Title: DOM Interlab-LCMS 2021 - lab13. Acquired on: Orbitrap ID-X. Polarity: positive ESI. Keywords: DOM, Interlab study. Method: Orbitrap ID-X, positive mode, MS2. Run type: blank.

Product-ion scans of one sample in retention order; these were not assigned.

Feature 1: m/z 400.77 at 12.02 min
63.11 3
66.46 3
104.61 3
111.15 4
142.60 3
173.54 6
173.55 15
183.28 3
201.31 11
272.65 3
298.04 3
311.60 100
312.61 18
400.78 46

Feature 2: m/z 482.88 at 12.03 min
89.15 59
133.22 55
146.85 4
173.54 20
177.29 16
197.97 4
283.46 100
284.46 5
289.60 5
319.32 5
325.82 5
433.20 5
476.01 5
482.88 6

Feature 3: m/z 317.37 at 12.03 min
86.41 5
94.30 5
95.52 6
104.74 7
119.92 5
133.28 5
173.54 30
187.90 6
239.10 6
245.83 5
261.41 6
317.37 100
317.51 12

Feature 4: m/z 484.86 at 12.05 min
71.16 19
85.19 22
86.19 10
89.15 95
90.15 23
133.22 61
134.22 20
173.54 68
173.55 56
177.29 23
283.46 10
328.53 18
468.83 100
469.83 21

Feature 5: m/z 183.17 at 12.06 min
57.00 4
59.99 16
73.01 4
101.21 4
114.08 29
119.09 38
132.11 9
142.12 100
155.14 27
160.13 3
173.54 40
183.17 7
183.19 9
183.37 9

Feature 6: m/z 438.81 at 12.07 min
89.15 49
133.22 44
173.55 15
187.62 5
195.32 8
221.30 9
234.29 5
239.39 100
240.39 12
279.64 5
281.02 4
289.29 5
376.53 5
421.77 10

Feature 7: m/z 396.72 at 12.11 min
71.16 23
85.19 30
89.15 100
130.22 7
133.22 53
151.25 6
173.54 5
173.55 5
177.29 11
195.32 8
229.44 7
239.39 40
379.68 85
380.69 17

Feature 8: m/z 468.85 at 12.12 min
89.15 90
133.22 61
146.85 7
173.54 10
173.55 16
177.29 24
213.40 9
227.43 42
228.43 7
239.39 30
283.46 100
284.46 13
451.81 14
468.85 7

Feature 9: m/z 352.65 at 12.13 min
71.16 21
81.15 7
85.19 25
89.15 100
99.22 6
107.18 6
133.22 47
173.54 19
177.29 12
195.32 52
229.44 6
279.37 12
335.61 76
336.62 13

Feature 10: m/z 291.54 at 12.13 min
57.13 47
71.16 40
83.17 2
85.19 32
89.15 100
107.18 4
130.22 10
132.06 2
133.22 19
151.25 38
173.54 8
251.30 6
260.38 2
291.54 3

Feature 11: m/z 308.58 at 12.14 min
59.11 25
71.16 34
85.19 32
89.15 100
107.18 5
117.21 7
130.22 6
133.22 38
137.20 7
140.75 3
151.25 89
173.54 11
291.54 54
292.55 6

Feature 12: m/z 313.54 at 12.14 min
97.20 3
109.98 4
117.33 3
128.06 3
173.54 12
173.55 12
182.92 3
190.13 3
192.45 3
205.41 3
289.58 3
313.51 3
313.55 100
313.68 19

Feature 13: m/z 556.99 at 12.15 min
89.15 22
133.22 18
173.53 3
173.55 6
177.29 6
227.43 16
228.43 4
279.34 2
279.37 100
327.53 2
371.60 19
372.60 5
539.91 2
557.00 7

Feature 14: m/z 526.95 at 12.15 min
89.15 84
95.78 6
108.39 7
133.22 74
134.22 7
136.47 6
173.54 21
177.29 17
204.65 7
327.53 100
328.53 14
368.99 6
490.46 7
526.95 22

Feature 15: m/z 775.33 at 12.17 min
90.03 5
97.97 6
98.43 6
99.27 6
101.16 80
113.18 7
121.42 7
144.08 8
149.34 9
173.54 28
173.55 100
216.97 9
265.02 10
319.79 12

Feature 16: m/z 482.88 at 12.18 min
89.15 55
90.15 3
128.70 4
133.22 40
139.75 3
173.55 14
177.29 16
195.32 4
239.39 4
283.46 100
284.46 12
336.18 3
465.84 11
482.89 6

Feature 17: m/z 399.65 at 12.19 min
83.17 14
99.08 10
101.20 14
125.12 4
142.26 5
143.15 14
173.55 5
199.27 100
200.27 4
225.31 4
299.46 75
300.46 10
399.65 20
399.70 6

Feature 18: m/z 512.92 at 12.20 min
71.16 7
89.15 79
90.15 7
101.16 5
133.22 77
173.54 25
177.29 24
227.43 10
283.46 19
327.53 100
328.53 14
495.88 16
496.88 8
512.92 10

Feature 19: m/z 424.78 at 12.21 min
89.15 44
133.22 49
151.12 4
151.25 4
173.53 4
173.54 6
173.55 8
177.29 9
195.32 19
239.39 100
240.39 6
383.58 5
407.74 15
424.62 17

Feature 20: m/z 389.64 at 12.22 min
66.97 4
111.93 4
146.28 4
147.01 4
156.30 4
173.54 28
264.71 4
277.77 3
389.64 100
389.75 7

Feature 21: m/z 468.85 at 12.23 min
87.13 5
89.15 78
130.22 6
133.22 66
149.17 7
173.53 6
173.55 15
177.29 17
239.39 26
283.46 100
284.46 11
321.49 10
451.81 19
465.01 4

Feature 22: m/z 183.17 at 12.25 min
57.00 6
59.99 19
73.01 5
101.21 4
114.08 27
119.09 41
132.11 11
142.12 100
155.14 31
160.13 3
173.54 3
183.17 7
183.19 7
183.37 12

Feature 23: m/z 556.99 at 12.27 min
87.13 3
89.15 34
133.22 33
134.22 3
173.53 3
173.54 12
173.56 2
177.29 11
221.36 2
227.43 5
279.37 100
371.60 33
372.60 10
556.99 7

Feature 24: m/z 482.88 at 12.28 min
89.15 75
90.15 4
130.22 4
133.22 55
134.22 5
173.54 13
173.55 6
177.29 14
227.43 3
239.39 5
283.46 100
284.46 13
465.84 6
482.88 11

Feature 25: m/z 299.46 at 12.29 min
58.12 3
173.54 3
225.31 4
229.35 6
238.33 2
239.34 3
253.41 15
257.37 10
258.53 9
271.44 3
281.43 23
299.46 100
299.53 2
299.65 3

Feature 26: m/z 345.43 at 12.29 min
64.09 8
67.17 5
91.07 9
94.00 6
106.80 7
110.63 6
169.13 5
173.55 25
235.56 7
237.36 7
265.42 14
273.51 6
317.29 5
345.43 100

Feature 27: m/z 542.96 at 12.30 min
89.15 66
110.52 4
130.22 5
133.22 63
134.22 5
173.54 100
177.29 14
327.53 13
371.60 62
372.60 14
525.92 6
526.93 4
540.67 4
542.96 18

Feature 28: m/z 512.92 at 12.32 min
89.15 87
133.22 78
134.22 5
173.54 22
173.55 5
177.29 20
227.42 6
239.38 5
283.46 19
327.53 100
328.53 17
495.88 9
496.88 6
512.92 13

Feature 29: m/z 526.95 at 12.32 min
89.15 77
133.22 69
173.54 14
173.55 7
177.29 21
221.36 4
327.53 100
328.53 20
334.01 4
360.60 4
373.52 4
481.66 4
494.52 4
526.95 14

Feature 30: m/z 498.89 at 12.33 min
89.15 81
130.22 8
133.22 77
134.22 6
173.54 72
177.29 25
221.36 4
239.39 5
283.46 27
327.53 100
328.53 16
481.85 15
482.86 6
498.89 17

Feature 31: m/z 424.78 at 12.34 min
89.15 63
101.16 4
130.22 5
133.22 60
173.54 28
177.29 9
195.32 20
239.39 100
240.39 7
327.47 6
383.58 69
384.59 22
407.74 19
424.62 12

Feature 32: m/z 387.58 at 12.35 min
83.13 9
91.07 6
168.22 7
173.55 19
175.19 52
231.31 9
275.34 11
331.46 100
332.46 7
387.58 28
387.62 66
387.66 20
387.68 9
387.77 7

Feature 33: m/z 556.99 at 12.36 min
89.15 28
130.22 3
133.22 30
173.32 6
173.54 7
177.29 9
279.37 100
283.46 3
327.52 4
371.60 27
372.60 7
539.95 3
540.96 3
556.99 12

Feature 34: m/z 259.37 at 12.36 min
55.47 2
95.14 5
105.14 100
114.20 3
129.15 9
147.50 3
158.77 3
173.54 7
175.91 2
181.24 32
223.83 2
236.17 2
259.37 36
259.41 4

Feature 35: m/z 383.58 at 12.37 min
71.16 6
115.19 7
149.48 6
151.30 6
173.54 8
173.55 36
301.37 7
361.38 20
383.42 19
383.58 100
383.66 11
383.71 19
383.79 6
383.82 17

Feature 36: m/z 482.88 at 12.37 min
89.15 59
90.15 3
133.22 46
173.54 13
173.55 4
177.29 17
195.32 3
220.12 2
239.39 6
283.46 100
284.46 13
465.84 6
482.88 6
482.93 3

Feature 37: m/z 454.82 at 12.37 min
89.15 90
133.22 61
134.22 5
146.85 5
173.54 4
173.55 4
177.29 18
195.32 7
239.39 21
283.46 100
284.46 14
437.78 18
438.78 5
454.82 6

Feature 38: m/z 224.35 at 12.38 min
73.01 11
93.16 21
114.08 99
121.18 10
132.11 35
142.10 28
155.14 100
160.13 27
165.22 17
173.54 14
179.17 14
183.17 80
201.17 14
224.35 42

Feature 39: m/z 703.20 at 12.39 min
87.13 3
89.15 23
130.22 3
133.22 22
173.54 6
173.55 7
177.29 6
227.43 100
228.43 15
283.46 2
503.81 7
686.16 5
703.20 8
703.39 3

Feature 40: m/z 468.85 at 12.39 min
85.19 3
89.15 71
90.15 4
133.22 56
134.22 4
173.54 4
173.55 4
177.29 22
195.32 5
239.39 17
283.46 100
284.46 11
451.81 13
468.85 7

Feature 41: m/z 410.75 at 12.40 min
71.16 6
85.19 5
89.15 64
130.22 9
133.22 51
134.22 5
151.25 8
173.54 27
177.29 7
195.32 20
239.39 100
240.39 6
393.71 16
410.72 5

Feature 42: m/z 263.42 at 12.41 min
56.72 4
66.21 4
72.12 4
87.93 3
93.63 3
104.83 4
151.18 19
173.54 9
191.92 4
207.30 24
222.41 8
263.42 100
263.50 5

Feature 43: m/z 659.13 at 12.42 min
87.13 3
89.15 17
133.22 18
173.54 7
177.29 5
227.43 100
228.43 13
271.49 1
359.64 1
459.74 6
460.74 2
642.09 8
643.09 3
659.13 9

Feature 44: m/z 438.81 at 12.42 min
71.16 3
89.15 57
133.22 45
151.25 4
173.54 4
177.29 9
183.36 3
195.32 6
221.30 4
227.43 3
239.39 100
240.39 7
357.55 3
421.77 6

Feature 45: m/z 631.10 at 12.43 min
85.19 19
87.13 6
89.15 100
117.21 12
130.22 11
133.22 73
173.54 33
177.29 23
221.36 7
243.47 14
459.74 7
614.06 49
615.07 18
631.10 78

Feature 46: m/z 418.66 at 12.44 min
71.16 9
101.16 17
111.15 39
129.18 41
147.21 24
149.17 18
173.54 9
183.28 23
201.31 100
202.32 10
311.46 7
329.49 18
401.61 70
402.62 13

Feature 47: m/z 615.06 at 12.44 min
89.15 12
130.22 1
133.22 10
173.54 2
173.55 2
177.29 3
227.43 100
228.43 14
271.50 1
415.67 5
416.67 1
598.01 7
599.02 4
615.06 8

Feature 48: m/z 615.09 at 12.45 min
87.13 1
89.15 17
133.22 16
173.54 4
177.29 4
227.43 100
228.43 14
359.64 1
415.67 9
416.67 2
598.01 8
599.02 3
615.06 9
615.10 3

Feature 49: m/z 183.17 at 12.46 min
57.00 11
59.99 37
73.01 8
91.04 5
101.06 26
101.21 11
114.08 62
119.09 100
132.11 13
142.10 11
142.12 82
155.14 14
173.54 8
183.37 29

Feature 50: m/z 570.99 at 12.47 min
89.15 10
130.22 1
133.22 10
173.54 2
177.29 3
227.43 100
228.43 18
371.60 6
372.60 1
553.94 6
554.95 4
570.99 6
571.03 1

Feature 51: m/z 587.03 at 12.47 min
85.19 15
89.15 100
99.22 7
117.21 11
133.22 64
173.54 9
173.55 10
177.29 27
243.47 10
371.60 8
415.67 11
569.99 50
570.99 20
587.03 40

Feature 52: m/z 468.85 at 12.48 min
71.16 4
89.15 62
130.22 5
133.22 53
173.54 9
173.55 3
177.29 19
195.32 6
239.39 13
283.46 100
284.46 13
451.81 26
452.81 7
468.85 7

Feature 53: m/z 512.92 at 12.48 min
71.16 4
85.19 4
89.15 83
133.22 75
173.54 8
177.29 18
239.39 5
283.46 8
327.53 100
327.55 5
328.53 19
495.88 14
496.89 8
512.92 19

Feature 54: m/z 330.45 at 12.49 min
70.40 2
91.14 100
92.15 3
107.91 2
173.54 5
173.55 11
181.28 10
228.11 3
238.30 6
254.50 4
285.17 3
308.20 4
330.45 19
330.52 4

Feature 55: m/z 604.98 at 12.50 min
87.13 29
121.19 9
163.24 10
173.54 22
177.30 90
178.31 11
207.31 82
208.31 10
219.36 9
263.43 100
264.43 18
475.70 19
476.71 6
604.98 13

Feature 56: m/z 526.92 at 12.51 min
89.15 15
130.22 2
133.22 15
173.54 2
173.55 2
177.29 4
227.43 100
228.43 18
327.53 18
328.53 3
509.87 7
510.88 3
526.92 3
526.96 2

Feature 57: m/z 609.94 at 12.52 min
76.91 3
85.56 4
87.27 3
87.85 3
110.46 3
127.90 3
139.14 4
173.54 26
282.56 4
355.42 5
364.09 4
374.44 3
609.94 100

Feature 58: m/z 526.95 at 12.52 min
89.15 24
130.22 2
133.22 26
173.54 4
177.29 7
227.43 100
228.43 18
283.46 2
327.53 26
328.53 5
509.87 7
510.88 3
526.92 4
526.95 3

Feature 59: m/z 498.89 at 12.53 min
71.16 19
85.19 20
89.15 100
130.21 12
133.22 73
173.55 8
177.29 24
243.47 11
283.46 16
287.54 9
327.53 22
481.85 71
482.86 28
498.89 24

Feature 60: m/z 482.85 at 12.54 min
89.15 17
133.22 12
173.54 2
177.29 5
227.43 100
228.43 14
283.46 25
284.46 2
465.80 6
465.84 2
466.81 2
482.85 2
482.88 2

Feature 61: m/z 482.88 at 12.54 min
89.15 21
133.22 17
173.54 4
173.55 7
177.29 6
227.43 100
228.43 19
239.39 2
283.46 27
284.46 3
465.80 5
465.84 2
466.81 2
482.88 2

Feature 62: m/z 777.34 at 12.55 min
87.13 9
89.15 66
130.22 8
131.20 6
133.22 100
134.22 5
173.54 29
175.27 6
177.29 32
221.36 8
503.81 5
591.94 86
592.95 27
777.34 74

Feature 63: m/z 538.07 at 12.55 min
133.22 2
173.53 1
173.54 9
210.68 1
239.39 3
281.57 32
282.56 100
283.56 21
299.60 35
300.61 8
302.08 1
411.25 1
503.63 1
538.07 33

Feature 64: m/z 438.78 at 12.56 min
71.16 2
89.15 20
133.22 17
151.25 2
173.54 3
177.29 3
195.32 2
221.30 2
227.43 100
228.43 12
239.39 38
240.39 2
421.73 5
421.77 3

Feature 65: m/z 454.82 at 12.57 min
71.16 15
85.19 18
89.15 100
130.22 9
133.22 53
173.54 8
177.29 22
239.39 14
243.47 13
283.46 32
287.54 6
437.78 98
438.79 22
454.82 10

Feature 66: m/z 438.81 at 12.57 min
71.16 3
89.15 39
133.22 37
151.25 4
173.54 7
177.29 6
195.32 5
221.30 3
227.43 100
228.43 12
239.39 72
240.39 5
421.73 5
421.77 5

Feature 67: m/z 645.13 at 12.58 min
87.13 6
89.15 98
130.21 9
133.22 100
173.54 21
177.29 26
221.36 4
283.45 5
415.67 5
459.74 94
460.74 18
628.09 8
645.13 65
645.25 5

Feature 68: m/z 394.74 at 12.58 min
71.16 4
85.19 3
89.15 44
107.18 4
133.22 22
151.25 7
173.55 4
177.29 6
195.32 68
196.32 6
227.43 100
228.43 15
377.70 5
394.74 4

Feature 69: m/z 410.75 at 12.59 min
71.16 23
85.19 18
89.15 100
130.22 10
133.22 67
151.25 6
177.29 12
195.32 11
239.39 42
243.47 9
287.54 5
327.40 8
393.71 94
394.72 24

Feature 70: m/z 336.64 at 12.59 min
59.12 10
71.16 47
85.19 30
89.15 71
107.18 5
130.22 4
133.22 26
151.25 100
152.25 5
173.54 4
173.54 13
210.39 4
319.60 50
320.61 7

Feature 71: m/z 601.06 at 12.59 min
87.13 5
89.15 100
90.15 5
133.22 86
146.85 4
173.54 4
177.29 26
221.36 8
371.60 5
415.67 85
416.67 18
584.02 6
601.02 4
601.06 34

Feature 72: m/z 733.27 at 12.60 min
87.13 9
89.15 100
130.22 9
131.20 4
133.22 93
134.22 5
173.54 7
177.29 27
221.36 6
265.43 4
283.46 4
547.88 70
548.88 23
733.28 55

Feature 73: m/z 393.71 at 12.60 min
71.16 14
85.19 7
87.13 4
89.15 64
133.22 34
151.25 7
173.55 4
177.29 7
195.32 100
227.43 42
239.39 6
322.57 9
377.70 9
393.60 9

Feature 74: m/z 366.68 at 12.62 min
71.16 24
85.19 23
89.15 100
101.16 6
107.18 5
117.21 5
133.22 47
151.25 9
173.54 12
177.29 15
195.32 61
243.47 5
349.64 82
350.65 15

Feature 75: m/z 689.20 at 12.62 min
87.13 11
89.15 100
90.15 4
130.22 9
131.20 5
133.22 94
134.22 5
177.29 31
221.36 7
283.46 5
459.74 4
503.81 78
504.81 22
689.20 52

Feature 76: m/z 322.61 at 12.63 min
71.16 24
85.19 22
89.15 100
107.18 5
130.22 4
133.22 29
151.25 77
173.54 7
210.39 4
243.47 3
281.38 3
282.50 4
305.57 42
306.58 4

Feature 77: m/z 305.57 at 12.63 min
71.16 36
83.17 3
85.19 23
89.15 100
107.18 4
130.22 3
133.22 20
137.20 7
151.25 39
173.55 3
219.39 2
264.46 3
305.46 13
305.61 6

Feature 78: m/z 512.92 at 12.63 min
87.13 4
89.15 75
130.22 7
133.22 74
134.22 5
173.55 9
177.29 21
239.39 4
283.46 8
327.53 100
328.53 18
495.88 10
496.89 4
512.92 14

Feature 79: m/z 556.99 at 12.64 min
87.13 5
89.15 100
133.22 85
134.22 7
173.55 8
177.29 25
221.36 5
279.37 85
283.46 5
327.53 7
371.60 99
372.60 24
539.95 11
556.99 26

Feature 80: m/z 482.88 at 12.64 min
89.15 58
130.22 5
133.22 45
173.54 3
173.55 4
177.29 13
227.43 4
239.39 5
283.46 100
284.46 14
343.56 5
465.84 9
466.84 3
482.88 7

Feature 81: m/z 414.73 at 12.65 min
71.16 24
85.19 14
89.15 33
121.18 37
133.22 13
165.25 26
173.54 13
177.29 4
209.32 10
271.42 100
272.43 14
397.69 26
398.69 6
414.74 6

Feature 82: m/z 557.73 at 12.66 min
89.15 41
90.15 7
133.22 34
134.22 9
173.55 10
177.29 14
223.28 6
279.37 100
280.37 18
343.56 4
371.60 24
372.60 36
540.95 5
558.00 21

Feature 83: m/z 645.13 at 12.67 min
87.13 8
89.15 100
90.15 4
130.22 11
133.22 96
134.22 6
177.29 31
221.36 8
283.46 4
371.60 4
415.67 4
459.74 92
460.74 21
645.13 54

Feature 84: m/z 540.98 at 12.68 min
89.15 81
133.22 65
173.54 8
173.54 58
177.29 21
197.38 8
283.46 7
327.53 100
328.53 25
388.77 6
479.63 7
523.94 6
540.98 16
541.09 9

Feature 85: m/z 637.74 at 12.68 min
77.20 7
135.49 7
146.85 9
146.86 10
146.86 7
173.54 17
185.02 7
271.94 7
290.27 8
291.09 7
317.42 8
440.81 8
449.77 7
637.74 100

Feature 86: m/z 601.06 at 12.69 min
87.13 5
89.15 89
90.15 4
130.22 8
133.22 87
134.22 5
173.55 6
177.29 27
221.36 6
327.53 5
371.60 5
415.67 100
416.67 23
601.06 41

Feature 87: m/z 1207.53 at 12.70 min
149.19 9
173.54 100
210.66 6
221.30 7
271.16 6
279.96 6
299.36 10
300.36 6
355.42 9
357.42 10
377.13 7
431.52 10
629.41 8
935.55 7

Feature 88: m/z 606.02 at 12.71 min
142.50 4
146.85 6
154.70 4
161.07 4
173.54 6
173.55 12
236.39 3
247.95 3
308.38 4
360.32 4
421.07 4
428.69 4
584.96 4
606.02 100

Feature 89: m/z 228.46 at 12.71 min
95.18 6
119.09 13
120.09 33
126.14 20
142.12 31
143.13 60
164.13 15
173.54 23
173.55 9
187.17 31
228.23 5
228.26 10
228.46 100
228.49 8

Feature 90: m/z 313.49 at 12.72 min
161.05 7
173.54 34
174.02 6
177.67 6
201.25 8
225.31 13
243.34 13
255.72 6
294.99 7
295.46 25
313.49 100
313.52 7
313.54 12
313.68 7

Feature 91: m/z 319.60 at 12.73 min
71.16 19
73.10 3
85.19 14
89.15 37
133.22 9
151.21 3
151.25 22
166.25 14
173.54 3
201.25 3
219.27 16
278.49 32
279.37 100
279.49 6
